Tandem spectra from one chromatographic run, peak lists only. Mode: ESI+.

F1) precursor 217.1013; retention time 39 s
m=105.036 i=16
m=113.025 i=7
m=123.087 i=4
m=133.088 i=4
m=137.029 i=4
m=150.896 i=4
m=156.139 i=6
m=161.062 i=5
m=163.970 i=4
m=169.064 i=5
m=180.066 i=5
m=191.848 i=4
m=195.045 i=6
m=197.012 i=11
m=199.092 i=8
m=204.039 i=6
m=215.018 i=8
m=217.104 i=100

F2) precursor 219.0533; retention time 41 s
m=105.034 i=63
m=106.037 i=19
m=127.037 i=44
m=147.029 i=11
m=154.072 i=12
m=160.053 i=13
m=174.060 i=12
m=179.005 i=19
m=189.045 i=13
m=191.060 i=28
m=195.054 i=20
m=196.110 i=16
m=197.012 i=32
m=204.049 i=12
m=209.072 i=23
m=215.022 i=26
m=216.066 i=17
m=219.056 i=100

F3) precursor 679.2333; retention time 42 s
m=185.118 i=5
m=247.061 i=3
m=295.018 i=4
m=337.108 i=46
m=338.108 i=11
m=356.024 i=6
m=360.250 i=4
m=362.935 i=4
m=365.134 i=100
m=366.144 i=36
m=451.006 i=4
m=457.003 i=3
m=490.719 i=4
m=513.124 i=5
m=585.007 i=3
m=600.921 i=3
m=613.456 i=6
m=650.299 i=3

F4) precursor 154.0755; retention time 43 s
m=81.061 i=5
m=85.032 i=4
m=97.031 i=7
m=101.026 i=6
m=105.043 i=13
m=113.015 i=4
m=113.961 i=9
m=114.044 i=15
m=118.009 i=5
m=130.981 i=7
m=131.050 i=6
m=133.048 i=6
m=134.057 i=16
m=135.080 i=6
m=141.050 i=7
m=147.033 i=6
m=154.078 i=100

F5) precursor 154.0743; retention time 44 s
m=81.073 i=5
m=106.036 i=9
m=109.064 i=7
m=113.034 i=8
m=114.038 i=10
m=114.972 i=8
m=125.037 i=7
m=132.958 i=5
m=134.062 i=23
m=137.060 i=5
m=139.044 i=7
m=140.025 i=8
m=143.059 i=10
m=154.076 i=100

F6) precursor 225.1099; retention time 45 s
m=84.018 i=14
m=85.030 i=12
m=97.968 i=9
m=105.035 i=26
m=107.044 i=8
m=124.994 i=13
m=126.053 i=15
m=131.052 i=14
m=138.060 i=12
m=139.038 i=23
m=159.074 i=10
m=160.111 i=11
m=181.038 i=10
m=197.076 i=9
m=206.077 i=21
m=208.043 i=11
m=212.979 i=10
m=225.110 i=100

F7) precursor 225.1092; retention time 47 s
m=83.051 i=16
m=97.991 i=12
m=101.058 i=12
m=126.053 i=18
m=126.982 i=13
m=136.061 i=9
m=141.958 i=13
m=148.986 i=10
m=152.982 i=10
m=159.030 i=14
m=179.121 i=16
m=184.969 i=12
m=190.109 i=12
m=205.064 i=11
m=206.078 i=22
m=207.066 i=9
m=207.136 i=14
m=225.110 i=100

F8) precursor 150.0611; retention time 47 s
m=95.051 i=11
m=104.007 i=16
m=105.032 i=100
m=106.037 i=24
m=110.069 i=13
m=122.020 i=12
m=150.061 i=92

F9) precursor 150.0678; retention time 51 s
m=105.034 i=100
m=108.957 i=8
m=116.032 i=10
m=123.079 i=8
m=128.020 i=11
m=131.982 i=16
m=132.003 i=18
m=145.985 i=10
m=148.059 i=13

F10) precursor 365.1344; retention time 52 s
m=158.058 i=1
m=160.971 i=1
m=175.038 i=2
m=180.031 i=2
m=195.031 i=2
m=239.042 i=2
m=243.105 i=2
m=250.101 i=2
m=253.186 i=2
m=266.075 i=2
m=274.972 i=2
m=282.007 i=2
m=287.014 i=2
m=289.029 i=2
m=297.088 i=2
m=305.108 i=2
m=318.101 i=2
m=365.135 i=100

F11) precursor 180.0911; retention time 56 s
m=92.905 i=8
m=108.044 i=5
m=118.046 i=6
m=120.079 i=7
m=125.098 i=7
m=127.011 i=8
m=137.029 i=5
m=144.065 i=28
m=152.070 i=6
m=155.027 i=9
m=157.101 i=8
m=157.972 i=5
m=166.052 i=15
m=171.087 i=100
m=171.943 i=9
m=172.095 i=7
m=173.047 i=5
m=180.094 i=84

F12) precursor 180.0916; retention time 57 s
m=91.032 i=6
m=125.094 i=10
m=127.048 i=6
m=131.053 i=6
m=141.020 i=6
m=143.106 i=16
m=148.033 i=6
m=151.043 i=7
m=151.073 i=7
m=155.039 i=10
m=160.072 i=7
m=161.016 i=6
m=162.055 i=7
m=162.083 i=13
m=171.088 i=55
m=173.048 i=9
m=174.219 i=7
m=180.092 i=100

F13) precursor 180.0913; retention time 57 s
m=79.055 i=5
m=96.970 i=9
m=100.038 i=6
m=107.085 i=4
m=121.099 i=5
m=124.049 i=5
m=125.095 i=12
m=143.106 i=13
m=144.061 i=9
m=144.112 i=7
m=153.075 i=5
m=155.037 i=5
m=162.078 i=13
m=171.086 i=100
m=171.162 i=5
m=172.091 i=7
m=177.050 i=6
m=180.090 i=86

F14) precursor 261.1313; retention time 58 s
m=118.918 i=4
m=125.097 i=15
m=143.105 i=27
m=162.084 i=8
m=171.086 i=43
m=172.087 i=4
m=180.092 i=100
m=181.053 i=5
m=181.087 i=5
m=194.119 i=3
m=199.067 i=5
m=216.034 i=4
m=217.073 i=12
m=236.098 i=4
m=241.076 i=3
m=243.032 i=5
m=252.109 i=4
m=261.129 i=88

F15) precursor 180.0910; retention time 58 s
m=107.086 i=4
m=118.046 i=7
m=125.097 i=5
m=126.103 i=2
m=127.014 i=2
m=127.049 i=7
m=129.020 i=2
m=133.016 i=3
m=143.050 i=3
m=143.105 i=6
m=145.069 i=3
m=158.026 i=2
m=168.102 i=3
m=171.086 i=89
m=172.076 i=4
m=173.051 i=7
m=178.053 i=3
m=180.091 i=100

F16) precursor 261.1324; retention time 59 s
m=126.982 i=3
m=133.084 i=4
m=143.105 i=13
m=162.086 i=4
m=171.032 i=4
m=171.088 i=56
m=172.084 i=4
m=180.043 i=3
m=180.091 i=91
m=180.168 i=3
m=182.081 i=5
m=191.040 i=4
m=199.064 i=11
m=217.080 i=9
m=233.067 i=4
m=237.037 i=4
m=256.289 i=3
m=261.130 i=100

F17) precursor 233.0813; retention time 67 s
m=105.034 i=6
m=108.084 i=4
m=119.085 i=9
m=122.060 i=4
m=155.035 i=4
m=173.047 i=4
m=211.030 i=4
m=212.137 i=8
m=214.092 i=6
m=215.025 i=13
m=220.936 i=4
m=233.078 i=100

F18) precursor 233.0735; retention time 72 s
m=99.051 i=52
m=105.031 i=92
m=116.001 i=37
m=135.093 i=28
m=174.181 i=40
m=186.953 i=43
m=190.936 i=25
m=194.948 i=48
m=197.012 i=91
m=209.064 i=100
m=214.084 i=32
m=215.025 i=45
m=218.981 i=28
m=220.989 i=29
m=222.094 i=43
m=223.983 i=51
m=229.198 i=25

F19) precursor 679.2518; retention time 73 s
m=149.059 i=4
m=156.103 i=3
m=337.106 i=56
m=338.056 i=3
m=338.108 i=8
m=346.970 i=3
m=365.137 i=100
m=366.142 i=44
m=367.152 i=8
m=370.003 i=4
m=394.866 i=5
m=497.065 i=4
m=513.165 i=3
m=515.622 i=4
m=523.141 i=4
m=549.906 i=5
m=578.540 i=3
m=664.145 i=3

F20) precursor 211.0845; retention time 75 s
m=81.035 i=8
m=89.066 i=11
m=95.047 i=8
m=102.969 i=8
m=105.033 i=9
m=105.047 i=21
m=125.064 i=7
m=126.069 i=14
m=129.998 i=10
m=149.059 i=100
m=154.060 i=26
m=174.998 i=8
m=175.052 i=11
m=178.057 i=8
m=186.964 i=8
m=197.129 i=9
m=200.046 i=12
m=211.084 i=82

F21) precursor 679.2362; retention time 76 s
m=139.070 i=3
m=164.044 i=4
m=325.179 i=3
m=337.066 i=5
m=337.105 i=52
m=338.107 i=19
m=339.111 i=5
m=339.137 i=4
m=353.154 i=4
m=365.135 i=100
m=366.148 i=20
m=367.145 i=5
m=368.148 i=3
m=371.052 i=4
m=423.129 i=4
m=483.161 i=5
m=511.563 i=5
m=537.890 i=5

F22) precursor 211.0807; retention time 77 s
m=83.060 i=9
m=105.034 i=24
m=121.065 i=8
m=136.930 i=7
m=141.018 i=7
m=143.998 i=9
m=149.061 i=100
m=150.068 i=13
m=151.076 i=5
m=151.109 i=7
m=154.060 i=6
m=154.086 i=6
m=155.065 i=7
m=170.035 i=9
m=174.987 i=5
m=193.085 i=7
m=196.059 i=7
m=205.038 i=6

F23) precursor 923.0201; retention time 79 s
m=175.988 i=8
m=229.923 i=6
m=245.939 i=9
m=247.934 i=18
m=299.925 i=11
m=319.936 i=7
m=321.930 i=18
m=341.935 i=12
m=431.956 i=11
m=433.941 i=8
m=453.953 i=24
m=543.962 i=8
m=565.958 i=24
m=677.974 i=34
m=678.973 i=11
m=789.993 i=65
m=790.989 i=14
m=923.015 i=100

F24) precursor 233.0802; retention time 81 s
m=102.055 i=6
m=105.032 i=6
m=106.040 i=6
m=117.001 i=5
m=149.057 i=5
m=172.947 i=6
m=176.039 i=9
m=197.012 i=5
m=209.032 i=4
m=209.064 i=27
m=211.022 i=8
m=215.022 i=10
m=216.946 i=6
m=220.998 i=6
m=227.961 i=4
m=233.077 i=100

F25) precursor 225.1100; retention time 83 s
m=84.957 i=7
m=93.071 i=10
m=105.033 i=9
m=117.978 i=7
m=121.029 i=6
m=124.072 i=6
m=157.017 i=10
m=166.059 i=6
m=172.957 i=8
m=178.060 i=9
m=184.964 i=6
m=197.013 i=11
m=200.974 i=17
m=201.195 i=6
m=207.143 i=17
m=210.081 i=6
m=217.075 i=7
m=225.107 i=100

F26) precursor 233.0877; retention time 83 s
m=105.033 i=100
m=113.015 i=33
m=118.064 i=32
m=132.001 i=39
m=160.073 i=43
m=163.080 i=28
m=178.994 i=38
m=186.098 i=22
m=187.005 i=24
m=204.024 i=40
m=209.065 i=35
m=215.020 i=39
m=217.074 i=35

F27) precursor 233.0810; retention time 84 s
m=105.033 i=19
m=110.954 i=5
m=179.063 i=4
m=197.020 i=5
m=207.052 i=4
m=209.065 i=4
m=209.248 i=8
m=215.023 i=12
m=218.072 i=10
m=233.079 i=100

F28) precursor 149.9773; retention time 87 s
m=105.034 i=100
m=105.066 i=11
m=106.037 i=20
m=110.007 i=13
m=116.028 i=14
m=118.936 i=9
m=126.046 i=14
m=132.003 i=13
m=149.978 i=96

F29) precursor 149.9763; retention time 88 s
m=95.049 i=7
m=105.033 i=100
m=118.935 i=9
m=122.022 i=9
m=128.020 i=7
m=131.001 i=10
m=134.953 i=9
m=149.977 i=61

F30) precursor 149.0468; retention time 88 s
m=88.075 i=7
m=93.069 i=10
m=95.087 i=7
m=105.033 i=100
m=106.035 i=16
m=106.060 i=13
m=107.064 i=9
m=107.948 i=9
m=113.877 i=13
m=118.965 i=10
m=122.106 i=14
m=132.010 i=12
m=135.030 i=11
m=135.047 i=14
m=139.076 i=7
m=144.085 i=7

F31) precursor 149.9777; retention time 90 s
m=87.021 i=19
m=105.034 i=100
m=106.036 i=29
m=122.017 i=9
m=123.082 i=10
m=128.023 i=11
m=132.002 i=14
m=149.978 i=57

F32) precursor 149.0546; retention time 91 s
m=105.033 i=100
m=106.036 i=6
m=121.069 i=7
m=122.019 i=7
m=130.002 i=8
m=132.009 i=11
m=133.052 i=9
m=138.048 i=9

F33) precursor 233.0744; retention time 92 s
m=105.035 i=100
m=137.019 i=35
m=160.061 i=33
m=160.930 i=37
m=161.016 i=29
m=166.062 i=43
m=170.935 i=37
m=175.146 i=31
m=188.990 i=32
m=191.002 i=40
m=199.060 i=23
m=201.051 i=32
m=212.068 i=45
m=214.990 i=21
m=215.023 i=61
m=219.050 i=24

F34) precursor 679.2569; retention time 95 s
m=160.949 i=5
m=167.158 i=3
m=216.925 i=6
m=262.031 i=4
m=337.107 i=63
m=338.108 i=10
m=357.033 i=4
m=364.970 i=3
m=365.085 i=4
m=365.135 i=100
m=366.140 i=30
m=367.146 i=4
m=398.917 i=3
m=452.055 i=3
m=487.503 i=4
m=545.618 i=3
m=609.573 i=3
m=667.649 i=6

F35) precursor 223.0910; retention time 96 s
m=84.957 i=45
m=105.032 i=70
m=121.028 i=63
m=178.025 i=45
m=182.079 i=43
m=202.073 i=100
m=205.046 i=92
m=213.034 i=63
m=219.047 i=65

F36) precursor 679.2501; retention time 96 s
m=163.037 i=3
m=276.021 i=4
m=329.891 i=3
m=337.105 i=53
m=337.979 i=4
m=338.108 i=16
m=339.123 i=3
m=339.228 i=4
m=364.741 i=5
m=365.138 i=100
m=366.063 i=5
m=366.146 i=24
m=367.142 i=4
m=387.022 i=3
m=462.153 i=4
m=462.795 i=4
m=479.411 i=4
m=555.042 i=4

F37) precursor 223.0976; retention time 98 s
m=91.049 i=56
m=95.048 i=63
m=97.967 i=56
m=110.069 i=75
m=135.117 i=40
m=144.062 i=100
m=159.968 i=52
m=182.985 i=42
m=187.089 i=40
m=199.063 i=35
m=205.055 i=42

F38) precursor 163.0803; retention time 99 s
m=105.031 i=11
m=108.041 i=8
m=113.938 i=6
m=134.055 i=7
m=139.048 i=8
m=139.985 i=13
m=140.035 i=7
m=141.051 i=9
m=145.017 i=6
m=154.966 i=9
m=163.078 i=100

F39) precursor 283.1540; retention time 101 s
m=95.089 i=11
m=105.045 i=6
m=147.016 i=9
m=150.986 i=10
m=151.023 i=7
m=161.004 i=6
m=163.152 i=8
m=164.121 i=9
m=197.048 i=8
m=217.038 i=6
m=220.030 i=9
m=224.011 i=7
m=239.013 i=10
m=246.054 i=7
m=258.905 i=7
m=265.138 i=7
m=279.048 i=9
m=283.151 i=100

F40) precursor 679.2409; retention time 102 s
m=174.089 i=3
m=317.095 i=3
m=317.164 i=3
m=335.139 i=3
m=337.104 i=41
m=338.112 i=4
m=365.083 i=6
m=365.138 i=100
m=366.065 i=4
m=366.139 i=23
m=367.147 i=3
m=395.960 i=3
m=466.569 i=2
m=476.484 i=2
m=501.093 i=2
m=510.490 i=2
m=532.099 i=2
m=540.229 i=3

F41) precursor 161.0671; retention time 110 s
m=76.038 i=8
m=99.080 i=8
m=100.024 i=10
m=100.983 i=5
m=101.975 i=4
m=105.034 i=12
m=116.973 i=7
m=125.054 i=5
m=129.041 i=10
m=130.048 i=6
m=131.945 i=6
m=132.038 i=7
m=139.053 i=7
m=161.065 i=100

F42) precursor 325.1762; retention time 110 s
m=81.032 i=6
m=137.058 i=7
m=138.055 i=7
m=164.981 i=7
m=183.073 i=9
m=199.185 i=7
m=207.112 i=34
m=208.100 i=6
m=238.063 i=8
m=259.025 i=7
m=261.127 i=8
m=277.988 i=10
m=283.185 i=6
m=297.076 i=9
m=301.060 i=8
m=314.235 i=6
m=323.156 i=10
m=325.177 i=100

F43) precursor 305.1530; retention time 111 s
m=119.044 i=12
m=123.047 i=8
m=137.060 i=100
m=138.061 i=16
m=144.853 i=6
m=160.014 i=7
m=163.028 i=6
m=195.087 i=7
m=212.131 i=6
m=221.048 i=6
m=223.065 i=6
m=238.033 i=7
m=244.080 i=6
m=245.116 i=6
m=276.025 i=7
m=276.871 i=7
m=296.085 i=7
m=298.089 i=6

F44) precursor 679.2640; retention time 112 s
m=317.020 i=5
m=331.345 i=6
m=337.105 i=86
m=338.111 i=18
m=359.149 i=5
m=365.078 i=10
m=365.137 i=100
m=365.919 i=4
m=366.142 i=27
m=427.827 i=4
m=451.422 i=4
m=462.069 i=4
m=482.577 i=4
m=550.935 i=5
m=574.169 i=6
m=616.953 i=5
m=634.209 i=4
m=643.219 i=4

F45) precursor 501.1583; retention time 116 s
m=81.051 i=6
m=173.112 i=8
m=221.077 i=6
m=233.083 i=8
m=241.138 i=10
m=255.066 i=8
m=279.012 i=6
m=283.147 i=14
m=300.068 i=8
m=317.078 i=11
m=372.076 i=7
m=391.084 i=7
m=404.178 i=6
m=416.131 i=7
m=477.081 i=6
m=482.268 i=6
m=499.241 i=9
m=501.154 i=100

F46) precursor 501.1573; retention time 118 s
m=83.085 i=7
m=116.986 i=9
m=133.090 i=8
m=167.037 i=6
m=193.067 i=7
m=268.095 i=8
m=285.163 i=6
m=289.114 i=7
m=295.102 i=10
m=317.091 i=11
m=379.057 i=7
m=385.105 i=6
m=411.038 i=8
m=420.877 i=7
m=432.816 i=7
m=457.989 i=7
m=483.119 i=8
m=501.164 i=100

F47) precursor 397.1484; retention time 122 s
m=133.053 i=11
m=137.059 i=10
m=151.044 i=11
m=151.076 i=11
m=164.068 i=21
m=185.083 i=21
m=209.080 i=42
m=214.835 i=11
m=223.103 i=17
m=230.046 i=10
m=234.088 i=19
m=244.022 i=10
m=294.087 i=11
m=303.057 i=11
m=332.098 i=10
m=337.102 i=11
m=381.095 i=15
m=397.152 i=100

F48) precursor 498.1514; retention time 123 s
m=85.034 i=7
m=125.062 i=16
m=133.053 i=20
m=153.054 i=20
m=154.066 i=11
m=167.071 i=9
m=169.049 i=8
m=185.082 i=100
m=186.084 i=8
m=197.080 i=12
m=227.102 i=9
m=263.094 i=8
m=281.100 i=14
m=299.114 i=6
m=317.119 i=15
m=337.105 i=17
m=496.204 i=7
m=498.151 i=75

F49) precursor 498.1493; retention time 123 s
m=85.034 i=6
m=115.042 i=8
m=133.052 i=14
m=154.062 i=12
m=185.082 i=100
m=186.083 i=14
m=209.078 i=25
m=227.089 i=11
m=249.036 i=6
m=281.103 i=10
m=297.137 i=6
m=299.110 i=13
m=317.083 i=9
m=317.125 i=19
m=337.108 i=9
m=409.661 i=6
m=496.197 i=7
m=498.152 i=96

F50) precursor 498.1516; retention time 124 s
m=125.064 i=9
m=170.064 i=8
m=185.083 i=100
m=186.091 i=10
m=197.086 i=10
m=209.082 i=9
m=213.087 i=8
m=223.051 i=11
m=251.126 i=8
m=259.067 i=12
m=281.105 i=16
m=283.150 i=9
m=317.121 i=14
m=337.103 i=13
m=351.104 i=8
m=365.140 i=8
m=403.089 i=8
m=498.153 i=27

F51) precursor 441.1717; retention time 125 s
m=86.098 i=8
m=128.069 i=5
m=147.060 i=5
m=149.066 i=7
m=187.045 i=6
m=201.037 i=5
m=231.056 i=5
m=236.181 i=5
m=245.128 i=7
m=251.124 i=11
m=270.910 i=6
m=285.031 i=5
m=308.151 i=6
m=312.061 i=8
m=327.179 i=6
m=337.117 i=6
m=339.043 i=5
m=441.175 i=100

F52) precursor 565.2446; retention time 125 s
m=86.100 i=4
m=172.092 i=4
m=181.086 i=4
m=251.125 i=100
m=252.127 i=22
m=253.135 i=5
m=293.104 i=4
m=294.086 i=4
m=295.166 i=4
m=298.074 i=4
m=310.769 i=4
m=313.073 i=4
m=337.108 i=19
m=353.076 i=4
m=354.106 i=4
m=365.135 i=6
m=517.120 i=4
m=518.112 i=6

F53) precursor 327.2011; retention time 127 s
m=89.059 i=97
m=127.066 i=8
m=133.086 i=100
m=141.069 i=27
m=147.097 i=7
m=148.116 i=8
m=177.111 i=65
m=195.124 i=12
m=201.036 i=9
m=213.075 i=9
m=215.024 i=8
m=221.147 i=17
m=253.097 i=8
m=268.134 i=10
m=287.884 i=11
m=303.012 i=8
m=325.157 i=20
m=327.198 i=98

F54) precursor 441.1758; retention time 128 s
m=125.057 i=8
m=133.046 i=7
m=163.018 i=8
m=185.084 i=7
m=197.083 i=8
m=225.080 i=11
m=225.152 i=8
m=233.084 i=28
m=251.127 i=10
m=285.044 i=8
m=305.114 i=7
m=324.132 i=7
m=337.103 i=8
m=369.054 i=7
m=378.657 i=9
m=394.787 i=7
m=405.103 i=8
m=441.174 i=100

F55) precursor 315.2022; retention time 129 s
m=105.034 i=8
m=141.093 i=4
m=149.060 i=100
m=150.062 i=12
m=193.088 i=2
m=315.204 i=11

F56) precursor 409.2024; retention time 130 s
m=127.074 i=8
m=142.051 i=6
m=182.080 i=8
m=217.020 i=7
m=227.202 i=7
m=233.876 i=10
m=241.147 i=8
m=245.150 i=7
m=249.058 i=7
m=253.116 i=8
m=278.164 i=10
m=340.130 i=8
m=355.138 i=7
m=365.161 i=9
m=391.190 i=20
m=394.014 i=7
m=407.179 i=8
m=409.200 i=100

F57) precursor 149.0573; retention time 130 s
m=88.012 i=2
m=104.009 i=3
m=105.033 i=28
m=107.928 i=3
m=122.018 i=2
m=126.040 i=3
m=138.058 i=3
m=139.071 i=3
m=149.059 i=100

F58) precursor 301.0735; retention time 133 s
m=96.067 i=9
m=105.031 i=9
m=140.073 i=11
m=146.056 i=10
m=169.095 i=10
m=181.054 i=9
m=191.079 i=12
m=205.012 i=11
m=215.019 i=11
m=217.051 i=12
m=226.996 i=9
m=231.031 i=15
m=239.113 i=11
m=247.138 i=12
m=251.869 i=8
m=286.087 i=8
m=299.143 i=10
m=301.072 i=100

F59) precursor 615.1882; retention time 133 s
m=156.017 i=2
m=209.070 i=2
m=224.034 i=2
m=249.057 i=3
m=260.125 i=3
m=301.071 i=14
m=303.073 i=2
m=308.070 i=2
m=337.104 i=100
m=337.187 i=2
m=338.113 i=12
m=339.108 i=6
m=395.125 i=3
m=436.810 i=3
m=496.600 i=2
m=544.011 i=2
m=598.245 i=3
m=612.342 i=2

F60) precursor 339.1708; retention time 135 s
m=291.111 i=2
m=321.158 i=10
m=322.167 i=2
m=337.105 i=100
m=339.171 i=24

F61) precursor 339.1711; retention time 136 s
m=292.129 i=3
m=321.159 i=4
m=337.105 i=100
m=339.171 i=22

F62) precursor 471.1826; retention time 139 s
m=140.044 i=5
m=214.116 i=6
m=223.069 i=5
m=233.076 i=6
m=234.084 i=5
m=259.078 i=11
m=261.113 i=6
m=287.165 i=5
m=303.171 i=7
m=309.065 i=5
m=316.184 i=8
m=320.129 i=6
m=352.160 i=5
m=437.149 i=5
m=469.112 i=5
m=469.171 i=10
m=469.232 i=6
m=471.186 i=100

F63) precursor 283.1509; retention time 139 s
m=83.049 i=3
m=151.115 i=4
m=155.082 i=3
m=165.086 i=3
m=172.956 i=4
m=175.116 i=4
m=179.028 i=4
m=180.104 i=4
m=198.018 i=4
m=250.055 i=4
m=265.136 i=10
m=267.128 i=3
m=268.081 i=6
m=268.774 i=5
m=275.072 i=4
m=281.099 i=5
m=281.137 i=18
m=283.152 i=100

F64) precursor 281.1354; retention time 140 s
m=83.049 i=4
m=87.105 i=8
m=95.085 i=4
m=105.035 i=4
m=125.870 i=6
m=136.061 i=4
m=189.020 i=4
m=193.097 i=4
m=198.014 i=4
m=251.123 i=4
m=256.942 i=5
m=263.004 i=4
m=263.129 i=9
m=264.095 i=8
m=265.140 i=12
m=268.079 i=8
m=279.121 i=4
m=281.134 i=100

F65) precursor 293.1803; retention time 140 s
m=85.066 i=13
m=96.082 i=9
m=109.067 i=10
m=120.081 i=7
m=131.129 i=8
m=143.108 i=11
m=150.063 i=12
m=185.099 i=15
m=201.045 i=7
m=202.162 i=7
m=205.072 i=8
m=214.085 i=12
m=239.081 i=8
m=255.101 i=9
m=279.071 i=7
m=282.017 i=14
m=291.130 i=9
m=293.180 i=100

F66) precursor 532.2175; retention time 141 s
m=122.050 i=11
m=150.069 i=10
m=160.988 i=10
m=217.038 i=10
m=231.065 i=13
m=237.090 i=20
m=254.098 i=13
m=265.092 i=20
m=291.067 i=12
m=325.071 i=22
m=337.103 i=10
m=373.051 i=10
m=407.062 i=20
m=433.048 i=10
m=473.142 i=81
m=474.148 i=30
m=475.148 i=15
m=532.223 i=100

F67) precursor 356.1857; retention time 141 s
m=84.083 i=9
m=110.061 i=11
m=167.110 i=9
m=188.048 i=16
m=197.057 i=14
m=200.146 i=9
m=208.056 i=13
m=212.097 i=11
m=214.104 i=9
m=224.083 i=10
m=257.124 i=19
m=259.091 i=9
m=265.088 i=20
m=280.110 i=11
m=299.143 i=9
m=300.309 i=11
m=337.150 i=11
m=356.183 i=100

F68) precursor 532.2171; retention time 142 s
m=181.087 i=7
m=237.085 i=8
m=275.093 i=11
m=276.099 i=11
m=282.083 i=7
m=291.120 i=8
m=297.111 i=16
m=326.111 i=10
m=327.087 i=13
m=342.104 i=14
m=356.122 i=9
m=473.077 i=7
m=473.141 i=86
m=474.144 i=18
m=475.142 i=10
m=513.235 i=10
m=530.249 i=10
m=532.214 i=100

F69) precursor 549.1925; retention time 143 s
m=171.112 i=7
m=233.077 i=21
m=245.126 i=8
m=267.154 i=10
m=286.177 i=7
m=295.202 i=9
m=315.090 i=8
m=321.136 i=7
m=337.105 i=100
m=338.114 i=14
m=340.116 i=9
m=365.134 i=11
m=366.144 i=10
m=387.143 i=11
m=392.227 i=7
m=479.160 i=8
m=547.262 i=8
m=549.193 i=73

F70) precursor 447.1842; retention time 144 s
m=126.061 i=12
m=143.073 i=10
m=149.061 i=9
m=201.021 i=8
m=234.944 i=10
m=268.099 i=10
m=285.129 i=11
m=316.175 i=10
m=317.096 i=9
m=326.107 i=10
m=331.105 i=10
m=342.094 i=10
m=350.060 i=8
m=352.179 i=9
m=366.144 i=10
m=373.073 i=11
m=396.115 i=10
m=447.188 i=100

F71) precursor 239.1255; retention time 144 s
m=82.946 i=5
m=120.078 i=5
m=122.094 i=5
m=124.083 i=5
m=136.934 i=5
m=145.103 i=6
m=158.057 i=6
m=163.076 i=9
m=176.071 i=5
m=177.089 i=5
m=179.062 i=5
m=193.026 i=6
m=200.954 i=5
m=207.131 i=5
m=221.076 i=13
m=224.069 i=5
m=237.059 i=6
m=239.123 i=100

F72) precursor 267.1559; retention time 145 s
m=107.086 i=5
m=115.053 i=6
m=119.001 i=6
m=149.058 i=6
m=160.066 i=5
m=178.054 i=5
m=179.103 i=5
m=181.138 i=5
m=191.041 i=7
m=207.139 i=5
m=221.114 i=7
m=223.040 i=6
m=224.087 i=5
m=249.282 i=6
m=256.942 i=6
m=258.135 i=8
m=260.132 i=6
m=267.156 i=100

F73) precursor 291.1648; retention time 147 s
m=85.064 i=5
m=98.056 i=4
m=119.053 i=4
m=143.027 i=3
m=157.111 i=8
m=159.028 i=3
m=165.071 i=3
m=189.053 i=3
m=195.079 i=4
m=214.086 i=4
m=215.026 i=7
m=218.039 i=3
m=233.225 i=3
m=266.102 i=4
m=267.099 i=4
m=277.088 i=6
m=278.060 i=3
m=291.164 i=100

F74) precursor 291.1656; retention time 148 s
m=81.033 i=7
m=87.041 i=6
m=115.087 i=7
m=131.129 i=13
m=139.121 i=6
m=157.094 i=8
m=163.076 i=12
m=194.068 i=7
m=210.121 i=7
m=218.081 i=8
m=225.060 i=12
m=227.222 i=7
m=230.078 i=6
m=232.109 i=8
m=235.074 i=6
m=278.054 i=6
m=280.082 i=7
m=291.166 i=100

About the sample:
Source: Homo sapiens
MS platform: maXis
Preparation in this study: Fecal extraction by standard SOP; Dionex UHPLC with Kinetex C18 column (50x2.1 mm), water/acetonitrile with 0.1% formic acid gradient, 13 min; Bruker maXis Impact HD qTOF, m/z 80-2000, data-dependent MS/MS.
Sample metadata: material: feces
Data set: Danone fermentation study
Accession: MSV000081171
